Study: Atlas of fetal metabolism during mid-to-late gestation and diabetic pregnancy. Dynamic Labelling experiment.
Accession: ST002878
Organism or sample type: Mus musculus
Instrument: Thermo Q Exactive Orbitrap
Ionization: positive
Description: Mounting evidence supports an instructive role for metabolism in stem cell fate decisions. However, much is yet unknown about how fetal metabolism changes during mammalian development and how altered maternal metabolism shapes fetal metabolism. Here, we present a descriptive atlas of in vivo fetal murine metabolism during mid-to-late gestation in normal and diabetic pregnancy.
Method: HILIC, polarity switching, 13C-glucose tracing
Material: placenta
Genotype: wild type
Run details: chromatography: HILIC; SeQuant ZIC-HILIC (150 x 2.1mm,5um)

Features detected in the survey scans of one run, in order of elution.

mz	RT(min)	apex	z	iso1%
212.108	5.34	1.1e4	-	-
138.919	5.34	1.0e4	-	-
228.006	5.34	1.0e4	-	-
244.110	5.34	1.0e4	-	-
128.107	5.34	8.4e3	-	-
113.060	5.34	8.3e3	-	-
283.164	5.34	8.3e3	-	-
139.123	5.34	8.2e3	-	-
218.094	5.34	7.8e3	-	-
391.282	5.34	7.6e3	-	-
108.081	5.34	6.7e3	-	-
153.091	5.34	6.6e3	-	-
274.138	5.34	6.6e3	-	-
216.867	5.34	6.5e3	-	-
183.101	5.34	6.4e3	-	-
327.007	5.34	4.9e3	-	-
117.055	5.34	4.7e3	-	-
146.117	5.40	5.5e4	-	-
95.061	5.40	3.2e4	-	-
180.101	5.40	2.8e4	-	-
112.109	5.40	2.7e4	-	-
178.873	5.40	2.5e4	-	-
228.195	5.40	1.3e4	-	-
123.080	5.40	1.1e4	-	-
144.138	5.40	1.1e4	-	-
151.096	5.40	9.2e3	-	-
154.086	5.40	7.0e3	-	-
117.102	5.40	6.8e3	-	-
137.096	5.40	5.3e3	-	-
169.085	5.40	4.5e3	-	-
155.045	5.40	4.0e3	-	-
204.028	5.46	3.9e4	-	-
84.081	5.46	3.4e4	-	-
196.096	5.46	3.3e4	-	-
174.038	5.46	2.4e4	-	-
190.049	5.46	1.8e4	-	-
205.100	5.46	1.5e4	-	-
156.076	5.46	1.4e4	-	-
192.010	5.46	1.3e4	-	-
279.100	5.46	1.3e4	-	-
200.121	5.46	1.2e4	-	-
366.209	5.46	6.8e3	-	-
146.165	5.46	6.6e3	-	-
167.106	5.46	4.3e3	-	-
290.158	5.51	5.8e4	-	-
278.064	5.51	4.3e4	-	-
242.018	5.51	4.0e4	-	-
121.064	5.51	3.3e4	-	-
273.047	5.51	2.8e4	-	-
226.044	5.51	2.4e4	-	-
188.054	5.51	2.3e4	-	-
198.123	5.51	1.4e4	-	-
350.100	5.51	1.1e4	-	-
141.999	5.51	1.0e4	-	-
218.101	5.51	7.0e3	-	-
339.344	5.51	5.8e3	-	-
127.086	5.51	4.8e3	-	-
257.992	5.57	4.8e4	-	-
288.202	5.57	3.0e4	-	-
204.008	5.57	2.0e4	-	-
149.026	5.57	1.8e4	-	-
137.059	5.57	1.4e4	-	-
103.054	5.57	1.3e4	-	-
109.065	5.57	1.1e4	-	-
111.117	5.57	9.8e3	-	-
183.077	5.57	9.0e3	-	-
189.073	5.57	6.7e3	-	-
255.090	5.57	6.1e3	-	-
234.133	5.63	8.6e4	1	14
116.064	5.63	3.1e4	-	-
126.091	5.63	3.0e4	-	-
220.036	5.63	2.7e4	-	-
91.054	5.63	2.3e4	-	-
270.118	5.63	1.5e4	-	-
318.878	5.63	1.5e4	-	-
96.089	5.63	8.7e3	-	-
186.148	5.63	7.6e3	-	-
162.076	5.68	8.6e4	-	-
116.065	5.68	8.6e4	-	-
134.081	5.68	8.5e4	-	-
261.180	5.68	7.5e4	-	-
161.092	5.68	7.3e4	-	-
239.138	5.68	7.0e4	-	-
229.117	5.68	6.6e4	-	-
147.022	5.68	6.6e4	-	-
224.112	5.68	6.3e4	-	-
262.164	5.68	6.3e4	-	-
80.948	5.68	5.8e4	-	-
209.068	5.68	4.6e4	-	-
217.106	5.68	4.6e4	-	-
327.157	5.68	4.0e4	-	-
213.015	5.68	4.0e4	-	-
117.077	5.68	3.4e4	-	-
114.066	5.68	3.3e4	-	-
130.049	5.68	3.3e4	-	-
150.058	5.68	3.2e4	-	-
306.079	5.68	2.9e4	-	-
247.128	5.68	2.8e4	-	-
215.138	5.68	2.7e4	-	-
133.031	5.68	2.7e4	-	-
230.132	5.68	2.6e4	-	-
186.123	5.68	2.6e4	-	-
156.101	5.68	2.5e4	-	-
307.042	5.68	2.5e4	-	-
170.117	5.68	2.3e4	-	-
227.078	5.68	2.2e4	-	-
113.109	5.68	1.9e4	-	-
262.090	5.68	1.8e4	-	-
186.112	5.68	1.7e4	-	-
262.068	5.68	1.6e4	-	-
277.094	5.68	1.6e4	-	-
115.095	5.68	1.3e4	-	-
155.081	5.68	1.3e4	-	-
199.169	5.68	1.3e4	-	-
302.904	5.68	1.1e4	-	-
84.045	5.68	7.9e3	-	-
175.057	5.74	8.5e4	-	-
154.026	5.74	6.2e4	-	-
98.919	5.74	4.6e4	-	-
173.020	5.74	2.5e4	-	-
98.984	5.74	2.4e4	-	-
320.715	5.74	2.4e4	-	-
170.854	5.74	2.1e4	-	-
244.786	5.74	1.6e4	-	-
98.060	5.74	1.5e4	-	-
286.139	5.74	1.3e4	-	-
82.945	5.74	1.3e4	-	-
153.053	5.74	1.3e4	-	-
258.132	5.74	1.0e4	-	-
179.125	5.74	7.4e3	-	-
335.195	5.74	6.8e3	-	-
285.012	5.79	4.3e4	-	-
242.114	5.79	3.7e4	-	-
128.070	5.79	3.2e4	-	-
129.066	5.79	1.3e4	-	-
184.133	5.79	1.1e4	-	-
157.170	5.79	1.0e4	-	-
102.091	5.84	7.8e4	-	-
276.143	5.84	5.6e4	-	-
127.050	5.84	3.0e4	-	-
112.108	5.84	2.9e4	-	-
112.076	5.90	5.7e4	-	-
100.112	6.09	5.2e4	-	-
116.071	6.43	7.5e4	-	-
341.842	6.43	6.1e4	-	-
178.107	6.48	8.6e4	-	-
88.076	6.48	8.5e4	-	-
78.956	6.48	7.9e4	-	-
170.057	6.48	5.8e4	-	-
231.988	6.48	5.5e4	-	-
90.092	6.48	4.8e4	-	-
192.050	6.48	4.7e4	-	-
112.087	6.48	4.1e4	-	-
144.982	6.48	3.9e4	-	-
111.068	6.48	2.7e4	-	-
204.097	6.48	2.2e4	-	-
82.052	6.48	1.2e4	-	-
251.942	6.54	8.8e4	-	-
206.048	6.54	5.7e4	-	-
198.922	6.54	2.8e4	-	-
146.980	6.54	1.6e4	-	-
244.901	6.54	1.5e4	-	-
164.897	6.54	1.2e4	-	-
498.724	6.54	1.1e4	-	-
106.086	6.54	1.0e4	-	-
130.086	6.54	9.6e3	-	-
234.839	6.59	8.9e4	-	-
300.810	6.59	6.4e4	-	-
354.779	6.59	6.2e4	-	-
219.026	6.59	5.3e4	-	-
249.036	6.59	5.0e4	-	-
172.133	6.59	2.6e4	-	-
278.829	6.59	2.5e4	-	-
112.116	6.59	2.4e4	-	-
188.128	6.59	2.2e4	-	-
163.132	6.59	2.1e4	-	-
318.782	6.59	2.0e4	-	-
138.055	6.59	1.7e4	-	-
186.123	6.59	1.6e4	-	-
120.102	6.59	1.6e4	-	-
91.054	6.59	1.5e4	-	-
193.133	6.59	1.4e4	-	-
187.126	6.59	1.4e4	-	-
138.919	6.65	7.2e4	-	-
463.934	6.65	6.8e4	-	-
272.976	6.65	6.2e4	-	-
499.892	6.65	6.2e4	-	-
132.102	6.65	5.4e4	-	-
414.742	6.65	5.3e4	-	-
561.892	6.65	4.3e4	-	-
212.084	6.65	3.8e4	-	-
372.750	6.65	3.7e4	-	-
282.838	6.65	3.7e4	-	-
452.698	6.65	2.7e4	-	-
200.893	6.65	2.1e4	-	-
223.080	6.65	2.1e4	-	-
356.776	6.65	2.1e4	-	-
144.065	6.65	2.0e4	-	-
277.094	6.65	1.9e4	-	-
454.696	6.65	1.5e4	-	-
378.784	6.65	1.5e4	-	-
228.195	6.65	1.2e4	-	-
199.169	6.65	1.2e4	-	-
552.654	6.65	1.0e4	-	-
245.978	6.65	1.0e4	-	-
236.837	6.65	1.0e4	-	-
614.653	6.65	9.3e3	-	-
360.812	6.65	8.3e3	-	-
261.154	6.65	8.3e3	-	-
147.069	6.70	8.9e4	-	-
246.928	6.70	7.8e4	-	-
171.016	6.70	6.8e4	-	-
116.034	6.70	4.7e4	-	-
376.786	6.70	4.6e4	-	-
176.884	6.70	4.0e4	-	-
192.998	6.70	3.6e4	-	-
252.143	6.70	3.5e4	-	-
210.970	6.70	3.5e4	-	-
218.865	6.70	3.3e4	-	-
416.740	6.70	2.6e4	-	-
398.768	6.70	2.5e4	-	-
230.954	6.70	2.5e4	-	-
174.112	6.70	2.5e4	-	-
576.698	6.70	2.2e4	-	-
514.697	6.70	2.2e4	-	-
155.042	6.70	1.8e4	-	-
476.742	6.70	1.8e4	-	-
173.080	6.70	1.3e4	-	-
254.044	6.70	1.2e4	-	-
261.143	6.75	8.3e4	-	-
542.066	6.75	7.3e4	1	21
167.021	6.75	7.3e4	-	-
131.047	6.75	5.9e4	-	-
262.941	6.75	5.7e4	-	-
176.867	6.75	5.5e4	-	-
114.055	6.75	5.0e4	-	-
686.095	6.75	4.8e4	-	-
176.868	6.75	4.7e4	-	-
73.790	6.75	4.5e4	-	-
428.035	6.75	4.1e4	-	-
524.055	6.75	3.8e4	-	-
398.855	6.75	3.4e4	-	-
151.047	6.75	3.0e4	-	-
250.037	6.75	2.4e4	-	-
116.107	6.75	2.3e4	-	-
112.039	6.75	2.3e4	-	-
158.117	6.75	2.2e4	-	-
436.724	6.75	2.2e4	-	-
168.005	6.75	2.1e4	-	-
98.926	6.75	1.6e4	-	-
125.107	6.75	1.6e4	-	-
140.917	6.75	1.3e4	-	-
438.721	6.75	1.3e4	-	-
80.050	6.75	1.3e4	-	-
180.877	6.75	1.3e4	-	-
248.148	6.75	1.1e4	-	-
516.696	6.75	1.1e4	-	-
351.098	6.75	1.1e4	-	-
260.171	6.75	1.1e4	-	-
420.750	6.75	1.0e4	-	-
162.075	6.75	1.0e4	-	-
386.044	6.81	8.7e4	-	-
348.088	6.81	8.6e4	-	-
112.896	6.81	6.5e4	-	-
439.974	6.81	5.8e4	-	-
270.063	6.81	5.2e4	-	-
338.181	6.81	5.1e4	-	-
501.974	6.81	4.0e4	-	-
421.171	6.81	3.8e4	-	-
213.093	6.81	2.3e4	-	-
121.028	6.81	2.2e4	-	-
219.133	6.81	1.9e4	-	-
215.094	6.81	1.7e4	-	-
114.893	6.81	1.7e4	-	-
142.086	6.81	1.3e4	-	-
146.165	6.81	1.3e4	-	-
113.109	6.81	1.2e4	-	-
143.081	6.81	7.5e3	-	-
130.044	6.86	7.8e4	-	-
92.017	6.86	6.8e4	-	-
174.087	6.86	4.5e4	-	-
190.070	6.86	3.8e4	-	-
185.938	6.86	3.4e4	-	-
152.047	6.86	1.3e4	-	-
168.068	6.86	1.3e4	-	-
308.089	6.91	8.7e4	-	-
247.139	6.91	7.5e4	-	-
401.213	6.91	2.0e4	-	-
109.101	6.91	1.9e4	-	-
279.092	6.91	1.7e4	-	-
172.152	6.91	1.3e4	-	-
301.919	6.97	7.2e4	-	-
473.117	6.97	6.9e4	-	-
85.048	6.97	5.8e4	-	-
231.144	6.97	5.7e4	-	-
399.838	6.97	5.0e4	-	-
361.086	6.97	4.9e4	-	-
296.051	6.97	4.9e4	-	-
351.067	6.97	4.8e4	-	-
319.891	6.97	4.4e4	-	-
86.051	6.97	2.7e4	-	-
98.983	6.97	2.2e4	-	-
507.152	7.02	8.0e4	-	-
283.109	7.02	6.4e4	-	-
370.050	7.02	5.9e4	-	-
408.006	7.02	5.9e4	-	-
262.102	7.02	5.5e4	-	-
232.919	7.02	4.5e4	-	-
86.096	7.02	4.1e4	-	-
98.983	7.02	3.5e4	-	-
152.021	7.06	8.3e4	-	-
72.055	7.06	7.1e4	-	-
296.047	7.06	7.0e4	-	-
940.981	7.06	3.6e4	-	-
74.016	7.06	2.5e4	-	-
71.072	7.06	1.6e4	-	-
214.947	7.11	7.0e4	-	-
136.048	7.11	5.9e4	-	-
261.117	7.11	5.3e4	-	-
684.235	7.11	3.8e4	-	-
249.107	7.11	3.8e4	-	-
192.014	7.11	3.8e4	-	-
71.073	7.11	3.1e4	-	-
268.876	7.11	2.9e4	-	-
98.984	7.11	2.4e4	-	-
87.079	7.16	8.3e4	-	-
87.056	7.16	7.8e4	-	-
127.033	7.16	7.6e4	-	-
515.210	7.16	6.1e4	-	-
156.042	7.16	4.7e4	-	-
130.159	7.16	3.7e4	-	-
252.077	7.22	6.9e4	-	-
224.061	7.22	5.0e4	-	-
203.048	7.27	7.7e4	-	-
231.938	7.27	7.1e4	-	-
287.009	7.27	6.7e4	-	-
211.954	7.27	5.2e4	-	-
74.024	7.27	4.9e4	-	-
252.063	7.27	4.7e4	-	-
231.093	7.27	3.9e4	-	-
303.878	7.27	3.8e4	-	-
164.988	7.27	3.8e4	-	-
315.950	7.27	3.5e4	-	-
176.055	7.32	8.9e4	-	-
158.044	7.32	7.7e4	-	-
479.138	7.32	6.7e4	-	-
413.160	7.32	6.5e4	-	-
189.123	7.32	5.6e4	-	-
173.092	7.32	4.0e4	-	-
228.074	7.32	3.9e4	-	-
177.123	7.32	3.8e4	-	-
261.982	7.32	2.2e4	-	-
412.111	7.37	6.1e4	-	-
86.097	7.37	5.9e4	-	-
200.911	7.37	5.6e4	-	-
160.967	7.37	4.7e4	-	-
146.117	7.37	3.9e4	-	-
225.969	7.37	3.8e4	-	-
144.101	7.37	3.8e4	-	-
246.180	7.37	3.8e4	-	-
181.961	7.37	3.1e4	-	-
242.089	7.37	2.6e4	-	-
483.108	7.37	2.4e4	-	-
85.029	7.37	8.0e3	-	-
86.060	7.42	8.1e4	-	-
198.052	7.42	7.5e4	-	-
313.007	7.42	6.0e4	-	-
238.044	7.42	5.0e4	-	-
374.094	7.42	3.9e4	-	-
350.963	7.42	2.9e4	-	-
276.000	7.42	2.9e4	-	-
425.042	7.42	2.3e4	-	-
227.113	7.42	1.6e4	-	-
113.000	7.48	5.5e4	-	-
100.022	7.48	3.6e4	-	-
421.171	7.48	2.9e4	-	-
245.112	7.48	2.7e4	-	-
147.089	7.48	2.3e4	-	-
112.116	7.48	2.3e4	-	-
128.082	7.48	2.1e4	-	-
184.045	7.48	1.7e4	-	-
372.140	7.48	1.6e4	-	-
132.102	7.48	1.6e4	-	-
340.018	7.48	1.4e4	-	-
149.037	7.48	1.4e4	-	-
114.119	7.48	1.1e4	-	-
245.978	7.48	1.0e4	-	-
243.980	7.53	8.9e4	-	-
184.086	7.53	4.7e4	-	-
335.062	7.53	4.1e4	-	-
184.089	7.53	3.5e4	-	-
299.976	7.53	2.4e4	-	-
425.107	7.53	1.6e4	-	-
141.113	7.53	1.6e4	-	-
288.005	7.53	1.3e4	-	-
150.076	7.53	1.3e4	-	-
186.221	7.53	1.2e4	-	-
397.895	7.53	1.2e4	-	-
158.165	7.53	1.1e4	-	-
164.954	7.53	1.0e4	-	-
